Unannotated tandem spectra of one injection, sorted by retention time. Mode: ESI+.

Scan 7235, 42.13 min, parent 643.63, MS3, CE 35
strong (>30%): 631.597
medium (5-30%): 348.296 267.128 476.297 543.367 437.515 315.472 613.333 381.532 419.858 444.388 600.822 330.417 595.309 343.005 558.897 596.352 212.125

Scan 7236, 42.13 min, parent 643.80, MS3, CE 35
strong (>30%): 631.653 613.367 543.395 600.801
medium (5-30%): 426.339 348.336 476.241 315.212 525.274 595.483 527.556 343.039 528.382 558.392 267.267 482.592 626.285 589.386

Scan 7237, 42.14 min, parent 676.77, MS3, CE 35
strong (>30%): 643.621
medium (5-30%): 644.397 637.778
weak (<5%): 664.855 543.280 381.019 456.954 659.196

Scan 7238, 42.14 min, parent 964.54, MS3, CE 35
strong (>30%): 900.686 891.497 791.211 799.595 946.701 834.419
medium (5-30%): 698.429 742.352 760.524 863.015 595.188 955.878 784.638 498.843 856.730 916.038 926.237 956.826

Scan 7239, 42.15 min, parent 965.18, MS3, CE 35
strong (>30%): 946.775 900.534 955.664 613.252 873.613
medium (5-30%): 742.435 614.338 816.488 596.353 891.471 525.423 926.514 834.474 394.236 892.113 901.185 760.423 882.851

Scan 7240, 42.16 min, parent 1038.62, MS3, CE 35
strong (>30%): 719.634 1020.768 1021.729
medium (5-30%): 891.794 393.501 748.675 677.243 702.685 872.515 776.622 535.289 691.612 1003.985 672.446 668.821 336.322 563.619 524.590

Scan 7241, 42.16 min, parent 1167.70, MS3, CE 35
strong (>30%): 1149.496 1038.659
medium (5-30%): 1150.162
weak (<5%): 719.467 450.286 1151.054 674.593

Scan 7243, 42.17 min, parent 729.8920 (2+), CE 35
strong (>30%): 1038.645 1039.693 1167.685 421.179 712.660
medium (5-30%): 842.523 672.503 1139.631 476.366 1168.694 292.105 983.528 410.288 584.326 787.427 617.278 711.441 843.570

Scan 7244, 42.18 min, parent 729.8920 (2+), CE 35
strong (>30%): 1038.651 1039.672 1167.657 712.587
medium (5-30%): 842.575 421.160 672.509 476.371 1139.504 787.365 292.124 1168.704 721.130 843.613 711.762 617.375 520.031 673.587

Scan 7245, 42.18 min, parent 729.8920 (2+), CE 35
strong (>30%): 1038.696 1039.656 1167.704 672.472 842.568 421.165 712.621
medium (5-30%): 1168.720 476.340 1040.727 721.320 787.436 584.592 713.521 617.282 1139.652 843.662 983.580

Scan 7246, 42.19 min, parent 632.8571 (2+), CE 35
strong (>30%): 1131.716 826.544 769.506 1132.643 830.529 573.367
medium (5-30%): 478.183 470.345 417.296 939.581 674.266 421.083 887.554 552.368 575.421 827.696 566.313 393.100

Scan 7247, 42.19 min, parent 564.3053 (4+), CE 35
strong (>30%): 676.708 643.638 670.546 693.458 1936.342 637.760
medium (5-30%): 743.117 1994.916 694.147 793.789 426.294 657.937 594.047 327.235 658.566 529.626 669.361 1951.005

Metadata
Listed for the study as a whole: food metagenome, blank sample
Acquired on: LTQ-FT (Thermo Fisher Scientific)
Sample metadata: organism: food metagenome; food: Bread
Project: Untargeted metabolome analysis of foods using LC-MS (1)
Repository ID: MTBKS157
